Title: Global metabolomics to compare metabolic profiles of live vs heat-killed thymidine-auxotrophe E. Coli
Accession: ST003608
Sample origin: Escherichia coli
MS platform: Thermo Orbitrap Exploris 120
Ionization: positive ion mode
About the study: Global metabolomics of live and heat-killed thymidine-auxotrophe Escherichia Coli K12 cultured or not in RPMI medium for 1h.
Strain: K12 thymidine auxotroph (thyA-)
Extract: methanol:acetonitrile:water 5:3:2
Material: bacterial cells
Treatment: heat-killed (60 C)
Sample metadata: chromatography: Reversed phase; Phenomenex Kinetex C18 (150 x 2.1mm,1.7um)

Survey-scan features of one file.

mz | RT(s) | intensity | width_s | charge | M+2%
933.595 | 139 | 4.6e5 | 4 | 1 | 17
436.282 | 139 | 2.9e5 | 3 | 1 | -
425.215 | 139 | 2.6e5 | 4 | - | -
792.568 | 139 | 2.3e5 | 2 | 1 | -
702.214 | 139 | 2.2e5 | 4 | 1 | 42
296.636 | 139 | 1.5e5 | 3 | 2 | -
836.594 | 139 | 8.3e4 | 1 | - | -
115.964 | 139 | 7.9e4 | 5 | - | -
296.138 | 139 | 5.8e4 | 2 | - | -
548.495 | 139 | 3.6e4 | 2 | - | -
479.241 | 139 | 3.2e5 | 2 | 1 | -
474.285 | 139 | 1.8e5 | 2 | 1 | -
955.577 | 139 | 1.4e5 | 4 | 1 | -
929.561 | 139 | 1.2e5 | 3 | 1 | -
407.778 | 139 | 1.1e5 | 1 | - | -
457.259 | 139 | 9.4e4 | 2 | - | -
482.253 | 139 | 6.0e4 | 2 | - | -
951.542 | 139 | 5.2e4 | 2 | - | -
335.306 | 139 | 4.9e4 | 13 | - | -
88.509 | 139 | 4.8e4 | 4 | - | -
368.425 | 139 | 3.8e4 | 2 | - | -
122.097 | 139 | 6.8e5 | 12 | - | -
748.542 | 139 | 4.7e5 | 1 | 1 | -
907.579 | 139 | 3.9e5 | 3 | 1 | 20
162.104 | 139 | 2.4e5 | 2 | - | -
112.520 | 139 | 2.0e5 | 4 | - | -
365.136 | 139 | 1.9e5 | 2 | - | -
595.920 | 139 | 1.4e5 | 4 | - | -
275.625 | 139 | 7.6e4 | 4 | - | -
113.574 | 139 | 7.3e4 | 4 | - | -
492.248 | 139 | 6.5e4 | 2 | - | -
510.213 | 139 | 6.1e4 | 4 | - | -
560.292 | 139 | 5.5e4 | 4 | - | -
363.220 | 139 | 5.2e4 | 1 | - | -
709.471 | 140 | 1.7e5 | 2 | 1 | -
181.108 | 140 | 9.7e4 | 2 | - | -
209.154 | 140 | 9.4e4 | 2 | - | -
753.498 | 140 | 8.1e4 | 2 | 1 | -
494.261 | 140 | 7.0e4 | 3 | - | -
189.113 | 140 | 6.4e4 | 9 | - | -
567.248 | 140 | 6.4e4 | 4 | - | -
136.022 | 140 | 5.6e4 | 2 | - | -
425.356 | 140 | 5.4e4 | 14 | - | -
158.986 | 140 | 4.7e4 | 12 | - | -
162.128 | 140 | 4.4e4 | 1 | - | -
282.280 | 140 | 3.9e4 | 2 | - | -
498.257 | 140 | 9.8e5 | 5 | 1 | -
508.269 | 140 | 2.9e5 | 2 | 1 | -
513.225 | 140 | 1.7e5 | 2 | 1 | -
289.237 | 140 | 1.6e5 | 2 | - | -
311.219 | 140 | 1.6e5 | 1 | - | -
295.636 | 140 | 1.5e5 | 4 | - | -
536.301 | 140 | 1.4e5 | 2 | 1 | -
609.340 | 140 | 8.8e4 | 1 | - | -
604.385 | 140 | 4.6e4 | 1 | - | -
183.988 | 140 | 3.6e4 | 3 | - | -
421.233 | 140 | 9.3e5 | 2 | 1 | -
128.118 | 140 | 7.7e5 | 3 | - | -
87.092 | 140 | 5.6e5 | 2 | - | -
571.429 | 140 | 4.2e5 | 4 | 2 | -
122.071 | 140 | 4.2e5 | 2 | - | -
101.035 | 140 | 4.0e5 | 4 | - | -
444.308 | 140 | 2.6e5 | 1 | - | -
665.445 | 140 | 2.3e5 | 2 | 1 | -
573.907 | 140 | 1.9e5 | 3 | 2 | -
161.082 | 140 | 1.7e5 | 7 | - | -
276.123 | 140 | 1.4e5 | 4 | - | -
634.232 | 140 | 1.2e5 | 6 | - | -
154.134 | 140 | 1.1e5 | 9 | - | -
334.295 | 140 | 9.3e4 | 1 | - | -
72.081 | 140 | 8.5e4 | 5 | - | -
205.017 | 140 | 7.1e4 | 16 | - | -
297.634 | 140 | 6.2e4 | 4 | - | -
158.092 | 140 | 5.9e4 | 4 | - | -
135.079 | 140 | 5.9e4 | 2 | - | -
267.123 | 140 | 4.9e4 | 12 | - | -
116.082 | 140 | 4.6e4 | 14 | - | -
598.182 | 140 | 4.4e4 | 3 | - | -
491.243 | 140 | 4.3e4 | 2 | - | -
559.289 | 140 | 1.9e5 | 5 | - | -
96.068 | 140 | 9.5e4 | 4 | - | -
139.098 | 140 | 8.9e4 | 11 | - | -
121.064 | 140 | 8.8e4 | 5 | - | -
556.215 | 140 | 8.7e4 | 5 | - | -
96.056 | 140 | 7.4e4 | 3 | - | -
127.106 | 140 | 5.7e4 | 6 | - | -
134.071 | 140 | 5.6e4 | 2 | - | -
508.212 | 140 | 5.5e4 | 4 | - | -
176.106 | 140 | 4.5e4 | 3 | - | -
193.108 | 140 | 4.0e4 | 2 | - | -
245.151 | 140 | 3.6e4 | 3 | - | -
636.460 | 141 | 6.3e5 | 12 | - | -
430.389 | 141 | 4.5e5 | 4 | 1 | -
621.419 | 141 | 2.4e5 | 2 | 1 | -
566.244 | 141 | 2.3e5 | 6 | - | -
140.068 | 141 | 1.7e5 | 9 | - | -
221.154 | 141 | 1.2e5 | 2 | - | -
68.496 | 141 | 8.7e4 | 1 | - | -
576.200 | 141 | 7.0e4 | 4 | - | -
379.724 | 141 | 4.7e4 | 9 | - | -
418.222 | 141 | 4.1e4 | 4 | - | -
574.910 | 141 | 3.9e4 | 4 | - | -
577.392 | 141 | 3.2e5 | 2 | 1 | -
525.276 | 141 | 2.0e5 | 8 | - | -
480.291 | 141 | 1.2e5 | 3 | - | -
426.139 | 141 | 4.1e4 | 8 | - | -
224.989 | 141 | 3.5e4 | 11 | - | -
153.113 | 141 | 7.5e5 | 1 | - | -
167.129 | 141 | 4.1e5 | 2 | - | -
165.113 | 141 | 3.7e5 | 7 | - | -
138.103 | 141 | 3.1e5 | 3 | - | -
140.118 | 141 | 2.6e5 | 9 | - | -
192.124 | 141 | 2.2e5 | 2 | - | -
99.092 | 141 | 2.2e5 | 3 | - | -
113.107 | 141 | 2.2e5 | 3 | - | -
169.145 | 141 | 2.1e5 | 4 | - | -
179.129 | 141 | 2.0e5 | 3 | - | -
177.113 | 141 | 1.9e5 | 3 | - | -
194.140 | 141 | 1.9e5 | 2 | - | -
114.103 | 141 | 1.8e5 | 4 | - | -
152.118 | 141 | 1.7e5 | 7 | - | -
181.145 | 141 | 1.6e5 | 3 | - | -
206.140 | 141 | 1.5e5 | 1 | - | -
178.109 | 141 | 1.5e5 | 4 | - | -
180.124 | 141 | 1.5e5 | 2 | - | -
125.107 | 141 | 1.2e5 | 10 | - | -
166.134 | 141 | 9.6e4 | 4 | - | -
219.135 | 141 | 8.7e4 | 3 | - | -
193.145 | 141 | 7.8e4 | 8 | - | -
210.171 | 141 | 7.0e4 | 2 | - | -
233.151 | 141 | 7.0e4 | 2 | - | -
235.167 | 141 | 6.9e4 | 4 | - | -
231.135 | 141 | 6.2e4 | 4 | - | -
164.118 | 141 | 6.2e4 | 9 | - | -
182.140 | 141 | 6.0e4 | 2 | - | -
217.120 | 141 | 5.9e4 | 5 | - | -
144.113 | 141 | 5.3e4 | 2 | - | -
361.235 | 141 | 5.0e4 | 1 | - | -
141.066 | 141 | 4.7e4 | 3 | - | -
356.280 | 141 | 4.4e4 | 2 | - | -
247.167 | 141 | 4.3e4 | 2 | - | -
97.515 | 141 | 4.2e4 | 2 | - | -
269.615 | 141 | 3.9e4 | 4 | - | -
533.366 | 141 | 4.1e5 | 1 | 1 | -
110.522 | 141 | 2.2e5 | 4 | - | -
114.128 | 141 | 1.6e5 | 23 | - | -
348.253 | 141 | 1.5e5 | 2 | - | -
508.303 | 141 | 8.3e4 | 2 | - | -
462.298 | 141 | 6.6e4 | 7 | - | -
456.221 | 141 | 5.0e4 | 5 | - | -
551.242 | 141 | 4.6e4 | 4 | - | -
736.630 | 141 | 3.7e4 | 12 | - | -
772.688 | 141 | 3.5e4 | 2 | - | -
489.340 | 142 | 3.5e5 | 2 | 1 | -
592.260 | 142 | 2.0e5 | 8 | 1 | -
702.507 | 142 | 1.8e5 | 19 | - | -
659.446 | 142 | 6.1e4 | 11 | - | -
546.289 | 142 | 5.7e4 | 2 | - | -
624.200 | 142 | 4.7e4 | 6 | - | -
526.279 | 142 | 4.3e4 | 4 | - | -
728.235 | 142 | 4.2e4 | 5 | - | -
112.520 | 142 | 1.7e5 | 2 | - | -
660.248 | 142 | 1.0e5 | 8 | 1 | -
392.313 | 142 | 6.8e4 | 4 | - | -
757.669 | 142 | 3.9e4 | 7 | - | -
99.055 | 142 | 6.7e5 | 2 | - | -
445.314 | 142 | 5.3e5 | 2 | 1 | -
279.159 | 142 | 3.9e5 | 2 | 1 | -
551.894 | 142 | 1.4e5 | 4 | 2 | -
149.023 | 142 | 1.2e5 | 2 | - | -
680.424 | 142 | 5.3e4 | 10 | - | -
428.374 | 142 | 4.4e4 | 3 | - | -
75.100 | 142 | 4.1e4 | 2 | - | -
729.647 | 142 | 3.8e4 | 5 | - | -
396.332 | 143 | 8.2e5 | 1 | 1 | -
401.287 | 143 | 6.1e5 | 1 | 1 | -
549.416 | 143 | 3.8e5 | 3 | 2 | -
651.318 | 143 | 2.4e5 | 2 | 1 | -
658.442 | 143 | 1.4e5 | 14 | - | -
582.231 | 143 | 7.1e4 | 9 | - | -
379.305 | 143 | 6.0e4 | 2 | - | -
105.954 | 143 | 5.3e4 | 12 | - | -
72.081 | 143 | 5.2e4 | 2 | - | -
205.086 | 143 | 5.2e4 | 1 | - | -
467.102 | 143 | 4.3e4 | 4 | - | -
352.306 | 143 | 5.0e5 | 1 | 1 | -
357.261 | 143 | 3.7e5 | 2 | 1 | -
308.280 | 143 | 2.8e5 | 2 | 1 | -
291.253 | 143 | 2.6e5 | 2 | 1 | -
335.279 | 143 | 1.9e5 | 1 | 1 | -
361.190 | 143 | 1.0e5 | 1 | - | -
336.311 | 143 | 7.2e4 | 2 | - | -
380.337 | 143 | 4.6e4 | 2 | - | -
520.355 | 143 | 4.3e4 | 3 | - | -
195.123 | 143 | 4.0e4 | 12 | - | -
187.983 | 143 | 3.8e4 | 5 | - | -
313.235 | 143 | 4.4e5 | 2 | 1 | -
339.208 | 143 | 1.4e5 | 2 | - | -
384.266 | 143 | 7.4e4 | 2 | - | -
269.209 | 143 | 6.2e4 | 2 | - | -
333.146 | 143 | 1.2e5 | 2 | - | -
523.267 | 143 | 1.0e5 | 2 | - | -
144.985 | 144 | 6.4e4 | 2 | - | -
321.167 | 144 | 5.2e4 | 2 | - | -
603.315 | 144 | 1.3e5 | 6 | 1 | -
78.281 | 144 | 8.6e4 | 13 | - | -
272.258 | 144 | 5.9e4 | 2 | - | -
772.688 | 144 | 4.8e4 | 31 | - | -
493.256 | 144 | 4.7e4 | 2 | - | -
647.486 | 144 | 4.0e4 | 7 | - | -
276.123 | 144 | 3.7e4 | 2 | - | -
752.520 | 144 | 3.7e4 | 14 | - | -
110.522 | 144 | 1.9e5 | 8 | - | -
622.374 | 144 | 1.1e5 | 2 | 1 | -
360.363 | 144 | 9.5e4 | 5 | - | -
650.405 | 144 | 6.5e4 | 2 | - | -
320.256 | 144 | 6.4e4 | 4 | - | -
209.946 | 144 | 4.1e4 | 13 | - | -
527.403 | 144 | 2.9e5 | 4 | 2 | -
529.881 | 144 | 1.7e5 | 3 | 2 | -
627.330 | 144 | 1.4e5 | 2 | 1 | -
73.720 | 145 | 5.4e4 | 14 | - | -
739.641 | 145 | 3.9e4 | 8 | - | -
338.342 | 145 | 9.7e5 | 3 | - | -
748.487 | 145 | 1.5e5 | 26 | - | -
686.464 | 146 | 8.5e4 | 15 | - | -
724.489 | 146 | 5.9e4 | 11 | - | -
722.506 | 146 | 3.9e4 | 2 | - | -
532.270 | 146 | 8.2e5 | 1 | 1 | -
520.269 | 146 | 1.9e5 | 2 | 1 | -
573.296 | 146 | 1.7e5 | 1 | 1 | -
546.285 | 146 | 1.3e5 | 1 | - | -
105.069 | 146 | 1.1e5 | 2 | - | -
133.033 | 146 | 7.9e4 | 1 | - | -
618.379 | 146 | 5.5e4 | 2 | - | -
766.534 | 146 | 4.7e4 | 3 | - | -
591.307 | 146 | 3.9e4 | 1 | - | -
211.946 | 146 | 3.8e4 | 4 | - | -
716.523 | 146 | 3.5e4 | 2 | - | -
684.458 | 146 | 9.4e5 | 16 | - | -
369.170 | 146 | 5.2e5 | 2 | 1 | -
527.183 | 146 | 4.6e5 | 2 | 1 | -
619.302 | 146 | 3.2e5 | 1 | 1 | -
249.112 | 146 | 2.3e5 | 2 | - | -
339.345 | 146 | 2.2e5 | 3 | - | -
562.316 | 146 | 1.6e5 | 2 | 1 | -
575.312 | 146 | 1.5e5 | 1 | - | -
614.323 | 146 | 1.3e5 | 1 | - | -
383.149 | 146 | 1.3e5 | 2 | - | -
547.279 | 146 | 1.2e5 | 1 | - | -
601.291 | 146 | 1.2e5 | 2 | 1 | -
550.280 | 146 | 1.1e5 | 1 | - | -
629.335 | 146 | 1.1e5 | 2 | 1 | -
589.291 | 146 | 1.1e5 | 1 | - | -
600.307 | 146 | 8.4e4 | 2 | - | -
293.102 | 146 | 8.2e4 | 2 | - | -
717.455 | 146 | 6.9e4 | 2 | 1 | -
72.081 | 146 | 5.7e4 | 4 | - | -
641.335 | 146 | 5.7e4 | 2 | - | -
616.339 | 146 | 4.9e4 | 2 | - | -
769.678 | 146 | 4.2e4 | 30 | - | -
579.197 | 146 | 4.2e4 | 2 | - | -
576.296 | 146 | 4.0e4 | 1 | - | -
842.415 | 146 | 3.9e4 | 5 | - | -
122.097 | 146 | 7.7e5 | 50 | - | -
706.440 | 146 | 3.1e5 | 16 | 1 | -
505.390 | 146 | 2.9e5 | 3 | 1 | -
112.520 | 146 | 1.9e5 | 8 | - | -
141.959 | 146 | 1.7e5 | 23 | - | -
123.964 | 146 | 1.3e5 | 12 | - | -
678.480 | 146 | 8.7e4 | 2 | - | -
304.894 | 146 | 8.0e4 | 9 | - | -
522.319 | 146 | 7.9e4 | 3 | - | -
181.988 | 146 | 6.4e4 | 4 | - | -
280.097 | 146 | 5.2e4 | 21 | - | -
359.701 | 146 | 4.8e4 | 9 | - | -
114.091 | 146 | 3.8e4 | 14 | - | -
507.867 | 147 | 1.2e5 | 4 | 2 | -
183.989 | 147 | 4.7e4 | 8 | - | -
180.990 | 147 | 4.3e4 | 8 | - | -
124.112 | 147 | 3.9e4 | 13 | - | -
88.509 | 147 | 3.5e4 | 4 | - | -
685.461 | 147 | 3.5e5 | 14 | - | -
368.316 | 147 | 7.7e4 | 2 | - | -
471.105 | 147 | 4.0e4 | 21 | - | -
590.427 | 147 | 1.8e5 | 2 | 1 | -
73.609 | 147 | 1.7e5 | 14 | - | -
505.892 | 147 | 1.3e5 | 3 | - | -
647.342 | 147 | 1.3e5 | 5 | 1 | -
634.453 | 147 | 1.1e5 | 2 | 1 | -
774.427 | 147 | 8.0e4 | 11 | 1 | -
733.558 | 147 | 6.5e4 | 35 | - | -
630.479 | 147 | 4.8e4 | 1 | - | -
816.474 | 147 | 4.1e4 | 13 | - | -
76.051 | 147 | 4.0e4 | 12 | - | -
764.399 | 147 | 4.0e4 | 16 | - | -
82.945 | 147 | 3.9e4 | 5 | - | -
766.669 | 147 | 3.9e4 | 11 | - | -
119.014 | 147 | 3.6e4 | 5 | - | -
390.284 | 147 | 3.5e4 | 3 | - | -
97.076 | 147 | 5.7e5 | 2 | - | -
128.118 | 147 | 5.0e5 | 4 | - | -
87.092 | 147 | 3.8e5 | 3 | - | -
101.035 | 147 | 3.5e5 | 4 | - | -
122.071 | 147 | 3.2e5 | 4 | - | -
175.098 | 147 | 1.3e5 | 3 | - | -
100.063 | 147 | 6.5e4 | 2 | - | -
121.064 | 147 | 5.6e4 | 8 | - | -
135.079 | 147 | 4.8e4 | 5 | - | -
193.108 | 147 | 4.7e4 | 2 | - | -
177.077 | 147 | 4.7e4 | 2 | - | -
586.453 | 147 | 4.6e4 | 1 | - | -
189.113 | 147 | 4.4e4 | 5 | - | -
208.119 | 147 | 4.4e4 | 2 | - | -
96.056 | 147 | 4.3e4 | 13 | - | -
155.118 | 147 | 4.2e4 | 9 | - | -
390.298 | 148 | 1.9e5 | 2 | 1 | -
546.400 | 148 | 1.9e5 | 2 | 1 | -
551.356 | 148 | 6.6e4 | 2 | - | -
97.515 | 148 | 4.0e4 | 6 | - | -
404.236 | 148 | 3.7e4 | 5 | - | -
380.215 | 148 | 3.7e4 | 6 | - | -
502.374 | 148 | 2.8e5 | 3 | 1 | -
358.701 | 148 | 5.5e4 | 9 | - | -
542.426 | 148 | 4.5e4 | 1 | - | -
691.368 | 148 | 6.7e4 | 6 | - | -
397.295 | 148 | 6.0e4 | 2 | - | -
85.040 | 148 | 4.0e4 | 4 | - | -
502.316 | 148 | 9.4e5 | 2 | 1 | 5
414.321 | 148 | 5.2e5 | 2 | 1 | -
419.277 | 148 | 4.5e5 | 2 | 1 | -
485.290 | 148 | 4.1e5 | 2 | 1 | -
458.348 | 148 | 3.7e5 | 2 | 1 | -
553.328 | 148 | 2.5e5 | 2 | 1 | -
463.303 | 148 | 2.3e5 | 3 | 1 | -
463.280 | 148 | 9.8e4 | 3 | 1 | -
523.246 | 148 | 9.6e4 | 2 | - | -
442.353 | 148 | 6.9e4 | 2 | - | -
498.400 | 148 | 6.2e4 | 2 | - | -
375.251 | 149 | 7.1e5 | 2 | 1 | -
370.295 | 149 | 6.6e5 | 2 | 1 | -
398.327 | 149 | 1.9e5 | 2 | 1 | -
230.140 | 149 | 4.1e4 | 18 | - | -
118.528 | 149 | 3.9e4 | 4 | - | -
190.135 | 149 | 1.8e5 | 2 | - | -
483.377 | 149 | 1.1e5 | 2 | 2 | -
441.298 | 149 | 1.1e5 | 2 | - | -
454.374 | 149 | 5.2e4 | 1 | - | -
642.437 | 149 | 1.5e5 | 2 | 1 | -
132.035 | 149 | 1.4e5 | 13 | - | -
670.468 | 149 | 1.0e5 | 2 | - | -
284.331 | 149 | 9.5e4 | 13 | - | -
647.392 | 149 | 9.0e4 | 3 | 1 | -
468.308 | 149 | 8.5e4 | 4 | 1 | -
485.854 | 149 | 8.5e4 | 4 | 2 | -
674.263 | 149 | 5.4e4 | 4 | - | -
410.348 | 149 | 4.6e4 | 1 | - | -
100.014 | 149 | 3.9e4 | 5 | - | -
691.500 | 149 | 3.6e4 | 10 | - | -
400.378 | 150 | 2.4e5 | 6 | 1 | -
606.276 | 150 | 7.6e4 | 4 | - | -
119.528 | 150 | 5.9e4 | 38 | - | -
228.232 | 150 | 4.6e4 | 2 | - | -
596.247 | 150 | 3.7e4 | 4 | - | -
327.251 | 150 | 1.3e5 | 2 | - | -
337.144 | 150 | 1.1e5 | 2 | - | -
359.126 | 150 | 7.2e4 | 2 | - | -
322.295 | 150 | 6.3e4 | 2 | - | -
324.290 | 150 | 5.7e4 | 2 | - | -
305.269 | 150 | 4.8e4 | 2 | - | -
735.395 | 150 | 3.6e4 | 4 | - | -
538.288 | 150 | 3.5e5 | 4 | 1 | -
463.131 | 150 | 1.8e5 | 2 | 1 | -
445.120 | 150 | 6.9e4 | 2 | - | -
371.101 | 150 | 5.4e4 | 2 | - | -
485.113 | 150 | 2.0e5 | 1 | 1 | -
480.157 | 150 | 1.2e5 | 2 | - | -
133.033 | 150 | 5.2e4 | 6 | - | -
690.497 | 151 | 2.2e5 | 14 | - | -
76.499 | 151 | 1.2e5 | 13 | - | -
353.305 | 151 | 9.0e4 | 4 | - | -
144.985 | 151 | 6.1e4 | 2 | - | -
247.167 | 151 | 4.5e4 | 20 | - | -
602.429 | 151 | 4.2e4 | 3 | - | -
558.403 | 151 | 3.8e4 | 5 | - | -
110.071 | 151 | 7.2e5 | 2 | - | -
101.071 | 151 | 6.1e5 | 4 | - | -
129.066 | 151 | 1.5e5 | 2 | - | -
554.393 | 151 | 1.4e5 | 6 | - | -
283.224 | 151 | 1.1e5 | 2 | - | -
127.087 | 151 | 6.5e4 | 8 | - | -
610.323 | 151 | 6.2e4 | 2 | - | -
231.135 | 151 | 5.1e4 | 5 | - | -
518.312 | 151 | 4.8e4 | 5 | - | -
117.066 | 151 | 4.5e4 | 7 | - | -
177.077 | 151 | 4.4e4 | 17 | - | -
656.329 | 151 | 4.3e4 | 1 | - | -
463.842 | 151 | 4.0e4 | 2 | - | -
904.694 | 151 | 3.6e4 | 3 | - | -
126.066 | 151 | 3.6e4 | 4 | - | -
